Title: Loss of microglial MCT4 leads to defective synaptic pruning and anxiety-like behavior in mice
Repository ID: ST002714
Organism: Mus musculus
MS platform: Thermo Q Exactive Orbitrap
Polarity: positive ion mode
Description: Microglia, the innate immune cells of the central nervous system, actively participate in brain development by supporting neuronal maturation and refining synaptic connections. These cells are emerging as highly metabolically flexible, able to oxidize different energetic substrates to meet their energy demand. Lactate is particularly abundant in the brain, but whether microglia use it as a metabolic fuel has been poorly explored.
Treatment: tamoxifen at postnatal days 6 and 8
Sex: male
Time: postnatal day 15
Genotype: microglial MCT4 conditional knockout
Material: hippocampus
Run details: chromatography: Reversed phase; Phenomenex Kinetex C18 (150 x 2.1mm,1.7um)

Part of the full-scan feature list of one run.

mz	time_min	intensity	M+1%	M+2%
444.808	0.21	3.5e4	-	-
200.991	0.21	3.5e4	-	-
112.510	0.21	2.6e4	-	-
119.026	0.22	4.2e4	-	-
115.029	0.22	2.4e4	-	-
100.112	0.22	2.3e4	-	-
105.520	0.23	3.6e4	-	-
106.992	0.23	3.0e4	-	-
199.001	0.23	2.8e4	-	-
434.852	0.23	4.1e4	-	-
85.029	0.23	2.6e4	-	-
106.029	0.24	3.6e4	-	-
290.887	0.24	2.6e4	-	-
129.053	0.24	2.4e4	-	-
99.516	0.24	4.5e4	-	-
87.092	0.24	4.3e4	-	-
303.058	0.24	3.3e4	-	-
126.028	0.24	3.1e4	-	-
249.970	0.24	3.0e4	-	-
303.884	0.24	2.6e4	-	-
118.065	0.24	2.3e4	-	-
131.979	0.25	4.6e4	-	-
141.965	0.25	4.5e4	-	-
130.492	0.25	4.2e4	-	-
339.860	0.25	4.1e4	-	-
183.982	0.25	3.8e4	-	-
299.913	0.25	3.8e4	-	-
110.027	0.25	3.5e4	-	-
211.968	0.25	3.2e4	-	-
98.961	0.25	2.9e4	-	-
104.107	0.25	5.7e4	-	-
179.991	0.25	3.3e4	-	-
133.927	0.25	2.8e4	-	-
68.993	0.27	2.9e5	-	-
72.045	0.27	4.7e4	-	-
350.893	0.27	3.8e4	-	-
127.982	0.27	3.5e4	-	-
171.138	0.27	3.5e4	-	-
225.996	0.27	2.5e4	-	-
104.532	0.27	4.4e4	-	-
122.097	0.27	3.7e4	-	-
153.033	0.27	3.0e4	-	-
153.011	0.27	2.7e4	-	-
125.972	0.27	2.3e4	-	-
103.037	0.28	4.9e4	-	-
94.547	0.28	4.5e4	-	-
227.128	0.28	3.2e4	-	-
98.071	0.28	3.1e4	-	-
113.096	0.28	3.1e4	-	-
190.988	0.28	2.7e4	-	-
139.999	0.28	2.5e4	-	-
110.016	0.28	1.4e5	-	-
183.986	0.28	1.2e5	-	-
112.520	0.28	5.2e4	-	-
211.132	0.28	4.8e4	-	-
269.284	0.28	4.2e4	-	-
197.117	0.28	3.4e4	-	-
209.154	0.28	3.2e4	-	-
112.510	0.28	3.0e4	-	-
165.091	0.28	2.7e4	-	-
136.112	0.28	2.7e4	-	-
182.977	0.29	1.0e5	-	-
246.862	0.29	4.3e4	-	-
124.087	0.29	4.2e4	-	-
143.011	0.29	4.1e4	-	-
70.065	0.29	3.3e4	-	-
130.050	0.29	2.9e4	-	-
125.038	0.29	2.8e4	-	-
125.082	0.29	2.8e4	-	-
240.032	0.30	2.7e4	-	-
90.008	0.30	1.7e5	-	-
154.999	0.30	7.6e4	-	-
109.516	0.30	2.8e4	-	-
197.154	0.31	3.5e4	-	-
151.983	0.31	3.4e4	-	-
151.076	0.31	2.9e4	-	-
111.541	0.32	1.6e5	-	-
131.970	0.32	4.5e4	-	-
138.991	0.32	4.4e4	-	-
131.082	0.32	4.1e4	-	-
300.920	0.32	3.5e4	-	-
161.974	0.32	3.3e4	-	-
195.122	0.32	3.3e4	-	-
181.015	0.32	2.8e4	-	-
128.971	0.32	2.7e4	-	-
100.529	0.32	2.4e4	-	-
105.520	0.32	4.5e4	-	-
131.980	0.32	3.9e4	-	-
143.963	0.32	3.4e4	-	-
150.014	0.32	3.3e4	-	-
69.070	0.32	3.0e4	-	-
88.525	0.33	3.8e4	-	-
209.154	0.33	3.5e4	-	-
157.123	0.34	4.4e4	-	-
307.083	0.34	3.5e4	-	-
70.065	0.34	2.9e4	-	-
98.961	0.34	2.5e4	-	-
138.986	0.35	3.3e4	-	-
110.017	0.36	1.5e5	-	-
189.980	0.36	3.2e4	-	-
135.117	0.36	2.7e4	-	-
119.037	0.37	3.8e4	-	-
141.051	0.37	3.8e4	-	-
131.082	0.37	3.7e4	-	-
200.991	0.37	3.6e4	-	-
153.033	0.37	3.5e4	-	-
169.009	0.37	2.7e4	-	-
127.982	0.37	2.5e4	-	-
141.965	0.37	4.2e4	-	-
210.933	0.37	3.8e4	-	-
123.965	0.38	4.0e4	-	-
112.520	0.38	3.8e4	-	-
208.944	0.38	3.5e4	-	-
72.045	0.38	3.1e4	-	-
151.112	0.38	3.0e4	-	-
225.132	0.38	3.0e4	-	-
211.968	0.38	3.0e4	-	-
181.015	0.38	2.9e4	-	-
290.887	0.38	2.9e4	-	-
149.024	0.38	4.3e4	-	-
145.086	0.38	3.6e4	-	-
348.071	0.38	3.4e4	-	-
87.092	0.38	3.2e4	-	-
359.819	0.38	2.6e4	-	-
90.009	0.40	2.2e5	-	-
127.112	0.40	4.0e4	-	-
97.040	0.40	3.9e4	-	-
125.038	0.40	3.2e4	-	-
141.953	0.40	5.7e4	-	-
93.016	0.40	3.6e4	-	-
155.001	0.40	3.3e4	-	-
132.066	0.40	3.3e4	-	-
122.097	0.41	3.4e4	-	-
173.079	0.41	3.1e4	-	-
124.087	0.41	2.8e4	-	-
111.024	0.41	6.1e4	-	-
272.919	0.41	3.9e4	-	-
195.099	0.41	3.7e4	-	-
350.893	0.41	3.5e4	-	-
87.055	0.41	2.9e4	-	-
106.992	0.41	2.7e4	-	-
103.956	0.41	2.6e4	-	-
118.032	0.42	4.3e4	-	-
190.988	0.42	3.7e4	-	-
94.547	0.42	3.4e4	-	-
98.060	0.42	2.8e4	-	-
326.874	0.42	3.5e4	-	-
199.001	0.42	3.4e4	-	-
159.102	0.42	3.2e4	-	-
174.999	0.43	5.9e4	-	-
318.887	0.44	3.6e4	-	-
264.873	0.44	2.8e4	-	-
113.971	0.44	2.5e4	-	-
211.169	0.44	4.1e4	-	-
138.991	0.44	3.4e4	-	-
141.051	0.44	3.0e4	-	-
90.529	0.45	7.9e4	-	-
372.882	0.45	4.2e4	-	-
288.892	0.45	3.8e4	-	-
253.910	0.45	3.7e4	-	-
199.015	0.45	3.7e4	-	-
316.915	0.45	3.5e4	-	-
136.112	0.45	2.9e4	-	-
98.961	0.45	2.8e4	-	-
109.065	0.45	4.0e4	-	-
142.991	0.45	3.5e4	-	-
143.107	0.45	3.3e4	-	-
167.006	0.45	3.2e4	-	-
354.876	0.45	3.2e4	-	-
97.029	0.45	2.9e4	-	-
125.003	0.45	2.4e4	-	-
132.987	0.46	4.4e4	-	-
98.995	0.46	4.1e4	-	-
119.037	0.46	3.7e4	-	-
167.982	0.46	3.3e4	-	-
273.955	0.46	3.3e4	-	-
85.029	0.46	3.1e4	-	-
139.498	0.46	3.0e4	-	-
88.953	0.46	2.6e4	-	-
240.032	0.46	2.6e4	-	-
269.247	0.46	2.7e4	-	-
124.051	0.46	2.6e4	-	-
111.023	0.47	6.8e4	-	-
119.025	0.47	4.5e4	-	-
212.946	0.47	3.2e4	-	-
145.990	0.48	2.9e4	-	-
119.001	0.49	4.3e4	-	-
183.986	0.49	1.0e5	-	-
434.852	0.49	3.3e4	-	-
199.001	0.49	3.1e4	-	-
153.011	0.49	2.4e4	-	-
141.051	0.50	3.2e4	-	-
131.969	0.50	4.9e4	-	-
165.091	0.50	3.7e4	-	-
112.956	0.50	3.5e4	-	-
113.036	0.51	4.1e4	-	-
138.986	0.51	3.5e4	-	-
107.517	0.51	6.4e4	-	-
272.919	0.51	4.3e4	-	-
131.082	0.51	3.8e4	-	-
